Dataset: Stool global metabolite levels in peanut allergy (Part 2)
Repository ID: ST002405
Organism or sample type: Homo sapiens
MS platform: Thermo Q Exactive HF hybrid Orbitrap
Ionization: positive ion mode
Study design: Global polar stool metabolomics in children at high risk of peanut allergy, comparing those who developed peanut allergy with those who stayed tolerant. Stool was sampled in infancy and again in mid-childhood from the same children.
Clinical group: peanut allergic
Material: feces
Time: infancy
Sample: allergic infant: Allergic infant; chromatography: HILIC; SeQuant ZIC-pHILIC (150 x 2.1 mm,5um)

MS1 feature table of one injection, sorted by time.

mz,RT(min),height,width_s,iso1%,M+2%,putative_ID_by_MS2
92.1108,8.05,3.1e6,15,-,-,
326.1813,8.05,1.9e6,15,8,-,
189.0741,8.05,1.5e6,13,-,-,
145.0497,8.05,6.6e5,21,-,-,
118.0866,8.07,5.0e7,18,4,-,
132.0750,8.07,8.1e5,12,-,-,
132.1299,8.09,9.3e5,10,-,-,
175.0717,8.15,1.2e6,17,3,-,
205.0828,8.18,3.0e6,13,4,-,
140.0344,8.18,2.3e6,11,-,-,
148.0607,8.18,2.1e6,13,-,-,
198.0764,8.18,1.0e6,16,11,-,C9H12NO4+
292.1399,8.18,6.8e5,15,13,-,
150.0251,8.20,6.9e5,12,-,-,
150.0584,8.23,1.6e8,15,5,4,
161.0921,8.23,3.4e7,18,4,-,
104.0533,8.23,3.2e6,13,-,-,
268.1025,8.23,7.7e5,16,10,-,
88.0763,8.26,5.4e7,17,4,-,
156.0722,8.26,3.0e7,15,-,-,
133.0319,8.26,1.1e7,15,2,2,
147.0765,8.26,1.0e7,14,3,-,
129.0661,8.26,3.0e6,13,3,-,
138.0490,8.26,8.0e5,15,-,-,
155.0691,8.28,7.3e5,14,-,-,
158.0679,8.28,7.1e5,14,-,-,
205.0972,8.31,4.8e7,19,9,-,
188.0707,8.31,1.1e7,16,23,-,
303.1535,8.31,9.3e5,15,12,-,
191.0553,8.31,8.2e5,14,-,-,
141.0660,8.38,2.5e7,6,3,-,
174.0763,8.38,4.4e6,14,4,-,
114.0554,8.38,1.2e6,16,-,-,
144.9824,8.38,1.2e6,8,-,-,
166.0869,8.38,8.0e5,6,-,-,
123.0558,8.38,6.8e5,13,-,-,
157.0609,8.42,1.7e8,14,7,-,
111.0558,8.42,4.0e6,13,-,-,C5H7N2O+
203.1395,8.42,1.7e6,14,6,-,
158.0582,8.42,7.8e5,13,-,-,
157.0962,8.45,8.2e5,11,4,-,
145.0611,8.47,1.7e6,10,1,-,C5H9N2O3+
129.1026,8.47,1.6e6,12,-,-,
157.0253,8.47,7.2e5,11,5,-,
221.0955,8.50,2.5e7,16,-,-,
138.0552,8.50,3.6e6,19,3,-,C7H8NO2+
246.1086,8.50,2.8e6,13,5,-,
148.0606,8.54,4.9e6,15,2,-,
222.0974,8.56,4.8e7,21,7,-,
204.0869,8.56,3.7e7,23,6,-,
244.0794,8.56,1.6e7,17,2,-,
186.0763,8.56,5.7e6,19,5,-,
144.0659,8.59,9.3e5,21,-,-,C6H10NO3+
241.1554,8.59,7.3e5,73,-,-,C12H21N2O3+
187.1080,8.62,3.9e6,18,4,-,
178.1075,8.64,1.5e7,15,4,-,
212.0646,8.64,5.7e6,14,2,-,
190.0824,8.66,2.4e7,20,4,-,
335.1108,8.66,1.2e6,13,8,-,
134.0814,8.68,1.6e7,16,2,-,
191.1029,8.68,2.0e6,25,3,-,
335.1090,8.68,1.3e6,13,7,-,
256.1292,8.71,4.1e6,11,3,-,C11H18N3O4+
173.0560,8.71,4.0e6,17,3,-,
285.0906,8.71,1.2e6,10,7,-,
217.1187,8.71,8.6e5,24,-,-,C9H17N2O4+
197.0537,8.71,8.0e5,11,-,-,
184.0608,8.71,7.8e5,12,7,-,
220.1185,8.71,7.3e5,14,8,-,
127.0505,8.73,2.1e7,14,3,-,
175.0715,8.73,1.1e7,12,3,-,
204.1344,8.73,4.9e6,14,3,2,
131.0454,8.73,3.9e6,20,-,-,
159.0767,8.73,3.7e6,14,-,-,
158.0452,8.73,1.5e6,12,-,-,
176.0920,8.80,2.1e6,14,-,-,
224.1130,8.80,1.5e6,14,4,-,C8H18NO6+
312.1276,8.80,8.3e5,17,9,-,
212.0952,8.82,1.4e7,71,-,-,
177.0872,8.82,9.1e6,11,3,-,
218.1026,8.82,3.9e6,13,4,-,
189.0738,8.82,1.7e6,9,-,-,
167.0918,8.82,1.0e6,12,4,-,C6H15O5+
312.1297,8.82,1.0e6,15,8,-,
317.0852,8.82,8.8e5,16,9,-,
261.1434,8.82,7.9e5,17,13,-,C11H21N2O5+
148.0971,8.82,7.5e5,27,-,-,
160.0969,8.85,2.7e7,15,5,-,
317.0830,8.85,7.4e5,17,11,-,
189.1236,8.87,3.2e6,14,4,-,
164.0920,8.87,9.7e5,12,7,-,C6H14NO4+
261.1451,8.87,8.7e5,12,8,-,C11H21N2O5+
198.1239,8.90,9.5e6,14,3,-,
104.0711,8.90,6.1e6,15,2,-,
206.1025,9.02,4.6e6,10,3,-,
170.0927,9.02,2.0e6,13,6,-,
118.1096,9.02,8.5e5,9,-,-,
130.0864,9.04,2.8e8,19,7,-,
84.0814,9.04,8.9e6,17,3,-,
113.0350,9.04,2.0e6,11,-,-,
118.1099,9.06,1.2e6,4,7,-,
118.0641,9.06,7.9e5,7,-,-,
130.0592,9.11,1.1e6,7,-,-,
118.0866,9.13,2.6e8,16,6,-,C5H12NO2+
124.1003,9.13,1.9e7,16,-,-,
72.0815,9.13,1.4e7,16,3,-,
278.1220,9.13,8.7e5,25,-,-,C11H20NO7+
146.0812,9.16,1.6e7,13,3,-,
190.1079,9.16,6.8e5,16,14,-,
246.1084,9.18,2.2e7,12,3,1,
250.1403,9.18,1.1e6,9,7,-,
250.1386,9.18,1.0e6,9,7,-,
218.1027,9.18,8.5e5,13,11,-,
133.0609,9.21,6.9e7,13,3,-,
115.0507,9.21,1.9e7,12,2,-,
90.0556,9.21,4.0e6,10,-,-,
155.0430,9.21,2.0e6,10,-,-,
217.1553,9.21,1.1e6,14,10,-,C10H21N2O3+
278.1242,9.21,8.4e5,24,16,-,C11H20NO7+
116.0932,9.26,2.2e6,13,-,-,
248.1249,9.28,1.4e6,10,-,-,
248.1230,9.28,1.4e6,10,-,-,
204.0869,9.28,1.2e6,8,-,-,C8H14NO5+
342.1378,9.30,6.8e5,23,-,-,
116.0482,9.35,3.7e6,10,7,-,
337.1617,9.35,7.3e5,26,12,-,
116.0933,9.37,3.4e6,10,8,-,
117.0682,9.37,1.8e6,17,-,-,
146.1179,9.37,8.1e5,14,-,-,
116.0709,9.39,7.4e8,21,7,-,
70.0659,9.39,1.3e7,20,3,-,
203.1392,9.39,4.4e6,15,5,-,
122.0846,9.42,5.4e7,20,-,-,
115.7743,9.44,6.8e5,12,15,-,
231.1342,9.46,4.5e6,12,-,-,C10H19N2O4+
116.0932,9.46,3.9e6,14,-,-,
121.0814,9.46,1.0e6,17,-,-,
116.0835,9.46,7.2e5,21,-,-,
176.1285,9.48,6.7e5,15,-,-,
189.1234,9.51,2.1e7,28,3,-,
116.0482,9.51,3.2e6,9,-,-,
211.1059,9.51,7.8e5,16,-,-,
241.1548,9.53,4.1e6,15,7,-,C12H21N2O3+
116.0484,9.56,2.1e6,6,-,-,
170.0927,9.59,8.4e5,16,-,-,
182.0813,9.61,5.8e7,16,7,-,
160.0970,9.61,1.2e7,14,2,-,
165.0549,9.61,2.0e6,14,7,-,
136.0760,9.61,1.9e6,13,6,-,
116.0491,9.61,1.4e6,8,-,-,
288.1928,9.61,7.3e5,14,15,-,
192.1085,9.64,4.8e6,12,-,-,
250.1288,9.64,1.4e6,14,7,-,C10H20NO6+
124.0396,9.66,6.6e6,14,-,-,
247.1654,9.66,1.6e6,14,8,-,C11H23N2O4+
256.0816,9.68,3.7e7,16,5,-,
164.0921,9.68,3.2e6,13,-,-,
274.0923,9.68,2.1e6,13,9,-,C11H16NO7+
174.0763,9.72,1.2e7,13,3,-,
317.0846,9.72,3.6e6,15,7,-,
173.0925,9.72,1.4e6,13,5,-,
247.1659,9.72,1.3e6,7,8,-,C11H23N2O4+
229.1548,9.74,3.1e7,15,6,-,
196.0818,9.74,5.4e6,10,3,1,
244.0792,9.74,1.7e6,21,6,-,
312.1287,9.74,1.6e6,13,10,4,
146.0818,9.74,1.2e6,16,6,-,
342.1378,9.74,9.1e5,15,15,-,C12H24NO10+
178.0713,9.74,7.0e5,13,-,-,
134.0813,9.77,1.2e8,15,5,-,
222.0973,9.77,9.5e6,18,2,-,
190.1439,9.77,8.0e6,11,3,-,
88.0763,9.77,6.5e6,13,2,-,
201.0372,9.77,2.4e6,10,4,-,
180.0692,9.77,2.2e6,13,4,-,
186.0765,9.77,1.0e6,15,8,-,C8H12NO4+
342.1408,9.77,9.6e5,16,14,-,C12H24NO10+
347.0934,9.80,1.0e6,20,8,-,
146.0853,9.80,6.8e5,7,-,-,
347.0961,9.82,8.0e5,26,10,-,
148.0967,9.85,2.7e6,15,8,-,C6H14NO3+
146.1491,9.85,1.8e6,6,-,-,
244.0800,9.85,1.4e6,12,9,-,
312.1300,9.85,9.3e5,10,-,-,
162.1125,9.91,2.3e7,17,3,-,
160.1333,9.93,1.2e7,14,5,-,
148.0425,9.93,9.5e5,16,20,-,
87.0447,9.93,9.3e5,6,-,-,
176.0919,9.96,4.5e6,14,5,-,
162.0764,9.96,7.1e5,14,-,-,
146.1176,9.99,6.9e8,17,9,-,
166.0533,9.99,2.1e7,12,2,2,
147.1151,9.99,1.5e6,16,13,7,
146.0864,10.02,2.5e6,14,8,-,
87.0447,10.02,7.2e5,8,-,-,
292.1034,10.02,6.7e5,35,-,-,
175.1078,10.04,1.1e7,13,3,-,
190.1076,10.04,1.9e6,13,3,-,
146.0847,10.04,1.5e6,11,20,-,
144.1022,10.06,2.3e6,16,4,-,
